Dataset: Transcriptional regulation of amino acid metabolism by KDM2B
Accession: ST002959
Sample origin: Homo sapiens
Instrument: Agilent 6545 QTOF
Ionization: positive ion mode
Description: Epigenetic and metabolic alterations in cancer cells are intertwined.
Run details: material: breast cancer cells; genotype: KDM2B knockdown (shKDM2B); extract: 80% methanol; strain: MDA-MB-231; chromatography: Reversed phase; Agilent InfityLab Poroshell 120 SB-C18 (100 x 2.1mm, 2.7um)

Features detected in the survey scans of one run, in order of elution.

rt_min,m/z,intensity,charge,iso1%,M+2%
6.14,424.1715,1.1e6,1,22,5
6.14,533.7788,8.0e5,2,54,-
6.14,104.9635,2.8e5,-,-,-
6.15,166.9848,4.5e5,-,-,-
6.15,354.1757,2.6e5,1,18,-
6.15,588.7856,2.5e5,2,67,-
6.15,307.1315,1.4e5,1,26,-
6.17,172.0060,4.5e5,-,-,-
6.17,338.1699,3.2e5,1,14,-
6.17,218.1383,2.3e5,-,-,-
6.17,149.9971,1.8e5,-,-,-
6.17,152.0703,1.8e5,-,-,-
6.17,232.1174,1.5e5,-,-,-
6.18,185.9739,3.7e5,-,-,-
6.19,194.0074,3.0e5,-,-,-
6.20,254.1017,2.4e5,-,-,-
6.20,322.1420,2.0e5,-,-,-
6.20,167.1065,1.8e5,-,-,-
6.23,413.1416,1.7e5,1,21,-
6.23,232.1537,1.4e5,-,-,-
6.24,295.1643,5.7e5,1,17,-
6.25,329.1490,2.5e5,-,-,-
6.25,83.0861,1.8e5,-,-,-
6.26,466.5191,1.8e5,-,-,-
6.26,358.1969,1.4e5,-,-,-
6.27,167.1176,2.9e5,-,-,-
6.27,466.2683,1.8e5,2,61,-
6.27,621.3552,1.4e5,3,93,-
6.29,314.1807,2.1e5,1,18,-
6.29,245.1857,2.1e5,-,-,-
6.30,221.5766,2.9e5,-,-,-
6.30,213.1115,1.7e5,-,-,-
6.31,283.1744,5.6e5,1,14,-
6.31,328.2319,2.4e5,-,-,-
6.33,235.1801,5.8e5,-,-,-
6.33,263.1422,4.3e5,-,-,-
6.33,230.1382,2.3e5,-,-,-
6.33,185.0806,2.3e5,-,-,-
6.35,261.1265,2.0e5,-,-,-
6.35,614.3347,2.0e5,3,87,-
6.36,520.2373,3.7e5,2,43,-
6.39,136.0754,5.1e5,-,-,-
6.40,305.1868,5.2e5,-,-,-
6.40,279.1911,3.4e5,-,-,-
6.46,364.7015,2.7e5,2,45,-
6.46,1122.0101,1.4e5,-,-,-
6.48,786.1633,2.7e5,-,-,-
6.51,701.3338,7.6e5,2,69,-
6.51,341.1160,4.6e5,1,16,-
6.52,307.1314,1.6e5,-,-,-
6.54,661.9987,1.4e5,3,89,-
6.57,1121.2087,1.4e5,-,-,-
6.58,251.6646,8.4e5,2,27,-
6.58,502.3241,2.4e5,1,24,-
6.60,392.1813,1.1e6,1,21,3
6.60,180.1015,2.0e5,-,-,-
6.61,235.1802,7.2e5,-,-,-
6.62,304.1748,5.6e5,1,16,-
6.62,332.2059,5.3e5,1,19,-
6.62,260.1488,3.5e5,-,-,-
6.62,136.0615,2.9e5,-,-,-
6.62,528.0382,1.5e5,2,44,-
6.62,528.2888,1.4e5,-,-,-
6.62,703.7139,1.4e5,3,77,-
6.63,364.1866,1.8e5,1,17,-
6.63,358.1056,1.4e5,1,18,-
6.64,632.8002,4.4e5,2,57,-
6.66,301.1864,1.2e6,2,27,-
6.68,316.2269,1.6e5,-,-,-
6.69,663.3862,4.9e5,2,63,-
6.70,332.4470,3.1e5,-,-,-
6.72,1121.8109,1.5e5,-,-,-
6.73,287.0800,9.3e5,-,-,-
6.73,332.1385,4.2e5,-,-,-
6.74,190.1070,4.5e5,-,-,-
6.74,149.1171,3.7e5,-,-,-
6.74,276.1435,3.4e5,-,-,-
6.74,415.2284,2.1e5,1,22,-
6.74,1121.6094,1.5e5,-,-,-
6.75,398.2017,1.4e5,1,27,-
6.77,194.1171,4.3e5,-,-,-
6.79,290.1594,1.4e6,1,14,-
6.79,262.1642,6.5e5,1,13,-
6.79,169.0858,5.2e5,-,-,-
6.79,109.0650,2.2e5,-,-,-
6.79,396.2419,1.9e5,3,76,-
6.79,593.8615,1.7e5,2,58,-
6.79,186.1123,1.4e5,-,-,-
6.80,682.3300,3.3e5,2,58,-
6.81,245.1858,1.5e6,-,-,-
6.82,153.0907,2.8e5,-,-,-
6.83,220.1173,1.2e6,1,8,-
6.83,111.0805,3.9e5,-,-,-
6.83,188.1278,2.7e5,-,-,-
6.83,216.1588,2.5e5,-,-,-
6.83,529.2957,1.5e5,1,29,-
6.86,307.1316,1.5e5,-,-,-
6.88,202.0529,1.5e5,-,-,-
6.89,332.2059,3.9e5,-,-,-
6.91,327.2009,7.7e5,-,-,-
6.91,358.2071,2.8e5,1,19,-
6.91,320.2060,2.5e5,1,19,-
6.92,609.2716,4.8e5,1,30,10
6.92,372.2584,3.6e5,1,19,-
6.92,97.0652,2.7e5,-,-,-
6.92,130.1591,1.5e5,-,-,-
6.92,328.1429,1.4e5,2,29,-
6.93,457.1115,6.0e5,1,18,-
6.93,194.0074,2.7e5,-,-,-
6.94,219.1125,1.3e6,-,-,-
6.94,799.6624,6.5e5,2,55,-
6.94,639.9331,6.1e5,1,5,-
6.94,640.1328,5.1e5,-,-,-
6.94,202.0856,3.0e5,-,-,-
6.94,640.3327,2.9e5,-,-,-
6.94,229.1066,1.7e5,-,-,-
6.94,533.2785,1.4e5,3,138,-
6.95,799.9146,5.0e5,-,-,-
6.95,639.7336,3.0e5,1,23,-
6.95,799.4134,2.9e5,1,54,-
6.95,533.4456,2.5e5,3,75,-
6.95,640.5340,1.4e5,-,-,-
6.97,280.1748,1.6e5,-,-,-
6.98,243.1331,2.6e5,-,-,-
6.99,166.1435,1.0e6,-,-,-
6.99,131.1064,4.8e5,-,-,-
6.99,276.1804,4.0e5,-,-,-
6.99,248.1490,3.8e5,-,-,-
6.99,316.1749,1.5e5,-,-,-
7.00,185.0806,1.8e5,-,-,-
7.01,450.7601,2.3e5,2,47,-
7.01,340.1224,1.5e5,2,35,-
7.01,474.2548,1.3e5,-,-,-
7.02,95.0858,4.9e5,-,-,-
7.02,381.2052,1.5e5,2,32,-
7.06,232.1536,3.4e5,1,13,-
7.06,353.6813,1.5e5,2,42,-
7.06,423.2533,1.4e5,2,38,-
7.07,180.0805,2.7e5,-,-,-
7.08,387.2597,2.2e5,-,-,-
7.10,192.1017,4.7e5,-,-,-
7.10,200.2004,1.5e5,-,-,-
7.11,178.0859,1.8e5,-,-,-
7.11,507.2123,1.5e5,1,28,-
7.12,302.2065,6.3e5,1,17,-
7.12,190.0894,1.4e5,-,-,-
7.12,246.1334,1.4e5,-,-,-
7.14,301.1864,1.0e6,2,28,-
7.14,766.8532,9.7e5,2,71,-
7.14,131.1064,2.1e5,-,-,-
7.14,601.3653,1.5e5,1,30,-
7.14,549.2694,1.5e5,3,89,-
7.14,765.8468,1.5e5,2,62,-
7.16,194.1748,8.4e5,-,-,-
7.16,166.1436,4.9e5,-,-,-
7.16,643.6921,3.2e5,3,86,-
7.16,483.0214,2.8e5,2,54,-
7.16,483.2725,2.8e5,2,31,-
7.17,364.1895,6.0e5,1,17,-
7.17,951.4870,2.2e5,-,-,-
7.17,380.1839,2.0e5,-,-,-
7.17,792.9064,2.0e5,3,74,-
7.17,792.7418,1.4e5,3,120,-
7.17,594.8067,1.4e5,2,49,-
7.17,956.2928,1.4e5,-,-,-
7.18,721.3559,3.1e5,2,79,-
7.18,951.2866,2.9e5,-,-,-
7.18,951.0895,2.1e5,-,-,-
7.18,951.6892,1.8e5,-,-,-
7.18,350.0835,1.7e5,-,-,-
7.19,457.2645,3.3e5,1,21,-
7.19,210.1347,2.6e5,-,-,-
7.20,307.1315,2.9e5,1,16,-
7.20,668.5943,1.6e5,-,-,-
7.22,668.3442,2.0e5,2,57,-
7.24,306.1905,6.2e5,-,-,-
7.24,278.1596,3.6e5,-,-,-
7.24,240.0859,2.5e5,-,-,-
7.24,109.1014,2.4e5,-,-,-
7.24,145.1220,2.3e5,-,-,-
7.25,459.2540,2.3e5,1,28,-
7.25,138.0912,2.1e5,-,-,-
7.25,166.0859,2.0e5,-,-,-
7.25,258.1329,1.5e5,-,-,-
7.25,257.1142,1.4e5,-,-,-
7.26,175.9850,5.9e5,-,-,-
7.26,136.0754,3.1e5,-,-,-
7.28,254.1017,5.6e5,-,-,-
7.28,114.0915,3.4e5,-,-,-
7.28,561.2879,1.4e5,-,-,-
7.30,587.2340,6.2e5,1,33,6
7.30,243.1332,5.3e5,-,-,-
7.30,561.4886,1.4e5,-,-,-
7.32,341.1161,2.2e5,-,-,-
7.32,203.1388,1.9e5,-,-,-
7.34,508.7739,2.1e5,-,-,-
7.34,678.0305,2.0e5,3,92,-
7.34,455.7362,1.9e5,2,47,-
7.34,509.0245,1.8e5,-,-,-
7.38,314.7099,6.7e5,2,32,-
7.38,316.1749,2.4e5,1,18,-
7.40,307.1316,3.1e5,-,-,-
7.40,523.2808,2.8e5,-,-,-
7.40,523.0301,2.7e5,2,59,-
7.40,697.0376,2.2e5,3,127,-
7.40,478.2398,1.6e5,2,39,-
7.41,344.7147,2.4e5,2,34,-
7.41,302.1592,1.5e5,-,-,-
7.41,130.1591,1.4e5,-,-,-
7.42,402.2324,3.6e5,1,18,13
7.42,201.1467,2.4e5,2,25,-
7.42,344.2066,1.5e5,-,-,-
7.43,371.2268,8.8e5,1,18,-
7.43,416.2857,4.7e5,1,20,-
7.43,432.2605,2.7e5,-,-,-
7.44,579.7935,1.6e5,2,65,-
7.47,685.7107,2.6e5,3,106,-
7.47,193.1433,1.4e5,-,-,-
7.49,583.7505,2.1e5,2,59,-
7.50,376.2323,7.3e5,1,20,-
7.50,114.0663,3.3e5,-,-,-
7.51,348.2009,5.6e5,1,20,-
7.53,718.8247,2.9e5,2,78,-
7.54,924.8787,2.0e5,-,-,-
7.54,256.0355,1.7e5,-,-,-
7.54,982.7009,1.7e5,-,-,-
7.55,136.0616,2.6e5,-,-,-
7.55,341.1156,1.9e5,-,-,-
7.55,924.6797,1.9e5,-,-,-
7.55,925.0797,1.6e5,-,-,-
7.55,924.4777,1.5e5,-,-,-
7.55,770.7335,1.4e5,2,62,-
7.56,679.3535,1.2e6,-,-,-
7.56,950.8927,1.2e6,-,-,-
7.56,594.3078,1.1e6,-,-,-
7.56,949.8868,9.7e5,-,-,-
7.56,791.7419,8.6e5,1,66,-
7.56,594.4349,8.5e5,-,-,-
7.56,1187.6127,8.1e5,1,19,-
7.56,594.1842,7.6e5,2,49,-
7.56,1187.3606,7.6e5,2,111,-
7.56,678.7799,5.8e5,1,30,-
7.56,1188.1095,5.3e5,-,-,-
7.56,679.6402,4.2e5,-,-,-
7.56,1187.1084,3.0e5,-,-,-
7.56,594.0577,2.9e5,1,18,-
7.56,594.8094,2.9e5,-,-,-
7.57,149.1170,1.1e6,1,8,-
7.57,993.5043,9.0e5,-,-,-
7.57,993.7049,8.5e5,-,-,-
7.57,594.5586,6.8e5,-,-,-
7.57,679.4973,6.5e5,-,-,-
7.57,993.9053,6.2e5,-,-,-
7.57,993.3040,5.6e5,1,32,-
7.57,828.4239,4.2e5,-,-,-
7.57,710.0763,3.9e5,-,-,-
7.57,994.1060,3.6e5,-,-,-
7.57,272.1485,3.4e5,-,-,-
7.57,404.2198,2.8e5,2,40,-
7.57,621.3174,2.4e5,-,-,-
7.57,828.7562,1.7e5,-,-,-
7.57,621.1925,1.6e5,2,65,-
7.57,621.5694,1.4e5,-,-,-
7.59,828.0888,6.4e5,-,-,-
7.59,827.9218,4.6e5,3,148,-
7.59,709.9325,3.9e5,-,-,-
7.59,709.7905,3.0e5,-,-,-
7.59,993.1033,2.5e5,-,-,-
7.59,621.4424,2.4e5,-,-,-
7.59,710.3629,2.0e5,-,-,-
7.60,710.2197,2.5e5,-,-,-
7.60,827.7523,2.0e5,-,-,-
7.60,996.9053,1.5e5,-,-,-
7.60,997.1078,1.5e5,-,-,-
7.61,279.1698,4.5e5,1,22,-
7.61,244.1539,2.0e5,-,-,-
7.61,996.7052,1.4e5,-,-,-
7.62,261.0354,5.5e5,-,-,-
7.62,292.1382,2.4e5,1,14,-
7.63,260.1854,3.5e5,-,-,-
7.63,158.0124,3.4e5,-,-,-
7.65,953.6952,1.1e6,-,-,-
7.65,681.3538,9.5e5,-,-,-
7.65,596.1848,8.8e5,-,-,-
7.65,681.4972,6.5e5,-,-,-
7.65,1191.1148,5.7e5,1,20,-
7.65,680.7805,5.4e5,1,37,-
7.65,1190.8614,4.6e5,2,85,-
7.65,581.8217,3.9e5,-,-,-
7.65,1191.6120,3.8e5,-,-,-
7.65,681.6406,3.3e5,-,-,-
7.65,595.8100,3.2e5,-,-,-
7.65,581.5717,3.0e5,2,82,-
7.65,775.0908,2.1e5,3,138,-
7.65,652.0275,1.6e5,3,110,-
7.66,681.2105,1.4e6,-,-,-
7.66,680.9240,1.3e6,-,-,-
7.66,596.0605,1.0e6,-,-,-
7.66,952.6911,9.0e5,-,-,-
7.66,794.0771,7.7e5,1,64,-
7.66,595.9363,7.4e5,2,68,-
7.66,596.3124,5.9e5,-,-,-
7.66,782.8641,4.8e5,2,91,-
7.66,320.1702,2.8e5,-,-,-
7.66,956.6921,2.7e5,1,17,-
7.66,683.3527,2.5e5,-,-,-
7.66,596.5614,2.2e5,-,-,-
7.66,683.4969,2.0e5,-,-,-
7.66,246.1333,1.9e5,-,-,-
7.66,1190.6139,1.7e5,-,-,-
7.66,598.0598,1.6e5,-,-,-
7.66,683.6409,1.4e5,-,-,-
7.66,597.9351,1.3e5,2,106,-
7.67,353.1159,5.7e5,1,14,-
7.67,956.2920,4.4e5,1,20,-
7.67,114.0915,3.6e5,-,-,-
7.67,956.8945,1.9e5,-,-,-
7.67,112.1122,1.5e5,-,-,-
7.67,177.0856,1.5e5,-,-,-
7.68,158.0963,5.0e5,-,-,-
7.68,956.4947,4.3e5,1,11,-
7.68,956.0897,3.5e5,1,39,-
7.68,797.0779,3.5e5,-,-,-
7.68,336.1910,2.6e5,-,-,-
7.68,796.9126,2.3e5,3,137,-
7.68,213.1595,2.1e5,-,-,-
7.68,683.2096,1.8e5,-,-,-
7.68,959.2938,1.4e5,-,-,-
7.69,797.4125,2.4e5,-,-,-
7.69,260.1488,2.4e5,-,-,-
7.69,176.0932,2.4e5,-,-,-
7.69,94.0654,1.7e5,-,-,-
7.71,116.0707,1.3e6,-,-,-
7.71,288.1799,5.6e5,1,15,-
7.71,117.1023,5.4e5,-,-,-
7.71,136.0213,3.4e5,-,-,-
7.71,316.2112,2.7e5,-,-,-
7.71,166.0859,2.1e5,-,-,-
7.71,160.1158,1.5e5,-,-,-
7.71,372.2223,1.5e5,-,-,-
7.72,483.2274,6.0e5,1,23,-
7.72,323.6868,2.1e5,-,-,-
7.72,700.6453,2.0e5,-,-,-
7.72,980.2963,1.9e5,1,41,-
7.72,980.8982,1.9e5,-,-,-
7.72,613.0645,1.7e5,2,65,-
7.72,130.9875,1.5e5,-,-,-
7.73,754.5643,1.4e6,-,-,-
7.73,905.2768,1.3e6,-,-,-
7.73,1130.8389,1.1e6,1,21,-
7.73,905.4766,9.9e5,-,-,-
7.73,1130.5909,8.5e5,2,128,-
7.73,1131.3425,7.5e5,-,-,-
7.73,753.8960,7.4e5,1,52,-
7.73,904.4715,6.9e5,-,-,-
7.73,592.3160,4.9e5,-,-,-
7.73,566.4248,4.5e5,-,-,-
7.73,1130.3414,4.1e5,-,-,-
7.73,647.1983,4.0e5,-,-,-
7.73,567.9227,3.3e5,-,-,-
7.73,503.1544,3.1e5,3,80,-
7.73,568.0478,3.0e5,-,-,-
7.73,817.2494,2.5e5,3,78,-
7.73,907.8716,2.5e5,-,-,-
7.73,648.9115,2.4e5,-,-,-
7.73,980.4982,2.2e5,-,-,-
7.73,980.7000,2.2e5,-,-,-
7.73,700.7867,2.1e5,-,-,-
7.73,567.7977,2.0e5,2,61,-
7.73,566.5504,2.0e5,-,-,-
7.73,908.2743,1.9e5,-,-,-
7.73,613.1904,1.9e5,-,-,-
7.73,817.0825,1.8e5,3,104,-
7.73,613.3147,1.8e5,-,-,-
7.73,756.8954,1.5e5,3,88,-
7.73,700.9306,1.5e5,-,-,-
7.74,1185.3600,1.3e6,1,8,-
7.74,646.3404,1.2e6,1,18,-
7.74,678.0676,1.1e6,-,-,-
7.74,565.6735,1.0e6,1,9,23
7.74,647.0566,9.5e5,-,-,-
7.74,527.1641,6.6e5,3,50,-
7.74,527.2758,6.5e5,-,-,-
7.74,593.5597,5.1e5,-,-,-
7.74,527.0528,4.8e5,3,82,-
7.74,908.0735,3.9e5,-,-,-
7.74,503.0449,2.3e5,-,-,-
7.74,793.4094,2.1e5,-,-,-
7.74,756.7281,1.9e5,3,101,-
7.74,952.0876,1.8e5,-,-,-
7.74,649.0548,1.7e5,-,-,-
7.74,596.6853,1.7e5,-,-,-
7.74,908.4743,1.6e5,-,-,-
7.74,958.8705,1.5e5,-,-,-
7.74,595.4333,1.4e5,-,-,-
7.74,649.1984,1.4e5,-,-,-
7.74,680.2085,1.3e5,-,-,-
7.75,679.9216,3.7e5,-,-,-
7.75,341.1156,3.2e5,-,-,-
7.75,139.0752,2.7e5,-,-,-
